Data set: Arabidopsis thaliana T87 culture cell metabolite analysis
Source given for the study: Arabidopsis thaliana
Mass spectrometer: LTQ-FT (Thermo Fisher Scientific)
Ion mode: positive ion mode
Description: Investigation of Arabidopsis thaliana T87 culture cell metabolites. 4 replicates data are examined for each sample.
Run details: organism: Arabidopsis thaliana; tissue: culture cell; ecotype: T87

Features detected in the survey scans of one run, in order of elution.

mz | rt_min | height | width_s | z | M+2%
1086.306 | 33.83 | 1.4e4 | 17 | - | -
1143.424 | 33.84 | 2.0e4 | 7 | - | -
945.349 | 33.84 | 1.5e4 | 21 | - | -
946.047 | 33.84 | 1.4e4 | 4 | - | -
223.479 | 33.84 | 6.6e3 | 11 | - | -
869.204 | 33.86 | 2.0e4 | 8 | - | -
905.295 | 33.86 | 1.6e4 | 15 | - | -
391.284 | 33.86 | 8.6e3 | 44 | - | -
207.159 | 33.86 | 8.1e3 | 13 | - | -
1034.522 | 33.87 | 2.2e4 | 7 | - | -
1086.050 | 33.87 | 1.7e4 | 6 | - | -
905.460 | 33.87 | 1.3e4 | 6 | - | -
223.480 | 33.87 | 8.2e3 | 14 | - | -
944.829 | 33.89 | 2.5e4 | 6 | - | -
987.823 | 33.89 | 1.7e4 | 6 | - | -
1086.504 | 33.90 | 2.8e4 | 6 | - | -
905.503 | 33.93 | 2.4e4 | 8 | - | -
391.284 | 33.93 | 7.2e3 | 21 | - | -
1086.250 | 33.95 | 2.4e4 | 8 | - | -
1034.811 | 33.95 | 1.0e4 | 7 | - | -
224.185 | 33.95 | 8.7e3 | 14 | - | -
294.264 | 33.97 | 3.2e4 | 8 | - | -
1143.475 | 33.97 | 1.8e4 | 5 | - | -
944.655 | 33.98 | 1.7e4 | 14 | - | -
1086.101 | 34.00 | 1.6e4 | 12 | - | -
1086.304 | 34.03 | 2.0e4 | 9 | - | -
1034.668 | 34.06 | 2.2e4 | 11 | - | -
988.465 | 34.07 | 2.4e4 | 4 | - | -
987.824 | 34.07 | 1.5e4 | 7 | - | -
944.918 | 34.07 | 1.2e4 | 5 | - | -
1086.550 | 34.09 | 1.7e4 | 8 | - | -
1143.477 | 34.11 | 1.7e4 | 14 | - | -
357.134 | 34.12 | 7.2e3 | 7 | - | -
1086.105 | 34.14 | 1.0e4 | 8 | 2 | -
905.335 | 34.15 | 2.0e4 | 8 | - | -
1143.421 | 34.15 | 1.4e4 | 5 | - | -
1034.574 | 34.17 | 1.7e4 | 24 | - | -
1086.200 | 34.17 | 1.4e4 | 8 | - | -
1034.622 | 34.17 | 1.3e4 | 5 | - | -
1143.846 | 34.17 | 7.8e3 | 8 | - | -
391.285 | 34.17 | 6.5e3 | 23 | - | -
1143.634 | 34.18 | 1.7e4 | 9 | - | -
294.267 | 34.18 | 4.1e3 | 12 | - | -
1086.250 | 34.20 | 2.2e4 | 7 | - | -
1035.767 | 34.20 | 1.0e4 | 8 | - | -
250.209 | 34.20 | 6.9e3 | 8 | - | -
905.625 | 34.22 | 2.7e4 | 8 | - | -
944.699 | 34.22 | 2.1e4 | 5 | - | -
987.776 | 34.22 | 2.0e4 | 6 | - | -
1087.201 | 34.22 | 1.3e4 | 7 | - | -
1035.482 | 34.22 | 1.3e4 | 8 | - | -
1035.284 | 34.22 | 1.0e4 | 8 | - | -
1143.262 | 34.22 | 9.2e3 | 7 | - | -
1034.669 | 34.25 | 1.9e4 | 10 | - | -
944.568 | 34.25 | 1.4e4 | 10 | - | -
229.141 | 34.25 | 6.0e3 | 32 | - | -
1034.716 | 34.26 | 2.6e4 | 10 | - | -
989.096 | 34.26 | 1.9e4 | 4 | - | -
272.191 | 34.26 | 7.4e3 | 14 | - | -
295.267 | 34.26 | 6.1e3 | 30 | - | -
266.233 | 34.28 | 2.5e4 | 6 | - | -
944.914 | 34.28 | 1.7e4 | 7 | - | -
1035.338 | 34.28 | 1.3e4 | 8 | - | -
987.686 | 34.29 | 3.0e4 | 5 | - | -
944.612 | 34.29 | 2.7e4 | 10 | - | -
1086.354 | 34.29 | 2.1e4 | 17 | - | -
1034.526 | 34.29 | 2.0e4 | 8 | - | -
944.787 | 34.29 | 1.4e4 | 9 | - | -
1143.319 | 34.29 | 1.2e4 | 8 | - | -
1086.156 | 34.31 | 1.7e4 | 6 | - | -
1034.765 | 34.31 | 1.6e4 | 13 | - | -
207.159 | 34.31 | 6.1e3 | 20 | - | -
987.454 | 34.34 | 1.3e4 | 8 | - | -
1087.050 | 34.34 | 1.0e4 | 8 | - | -
224.185 | 34.34 | 6.4e3 | 30 | - | -
987.547 | 34.36 | 1.9e4 | 10 | - | -
905.294 | 34.36 | 1.8e4 | 18 | - | -
987.864 | 34.36 | 9.7e3 | 8 | - | -
1206.947 | 34.37 | 2.0e4 | 15 | - | -
1034.905 | 34.37 | 1.1e4 | 8 | - | -
1086.102 | 34.37 | 9.1e3 | 8 | - | -
1086.400 | 34.39 | 1.7e4 | 8 | - | -
295.267 | 34.39 | 7.3e3 | 27 | - | -
905.462 | 34.40 | 2.5e4 | 11 | - | -
905.334 | 34.40 | 2.3e4 | 13 | - | -
987.411 | 34.40 | 1.2e4 | 9 | - | -
1034.811 | 34.40 | 1.1e4 | 6 | - | -
1088.600 | 34.40 | 1.1e4 | 10 | - | -
1088.450 | 34.40 | 9.9e3 | 8 | - | -
1086.555 | 34.42 | 1.8e4 | 20 | - | -
1086.501 | 34.42 | 1.6e4 | 8 | - | -
944.699 | 34.42 | 1.5e4 | 7 | - | -
252.217 | 34.42 | 7.2e3 | 7 | - | -
250.209 | 34.42 | 6.3e3 | 28 | - | -
905.378 | 34.43 | 2.1e4 | 13 | - | -
988.362 | 34.47 | 1.7e4 | 6 | - | -
987.914 | 34.50 | 2.1e4 | 8 | - | -
987.687 | 34.50 | 1.5e4 | 6 | - | -
944.916 | 34.50 | 9.7e3 | 8 | - | -
1086.302 | 34.50 | 8.5e3 | 6 | - | -
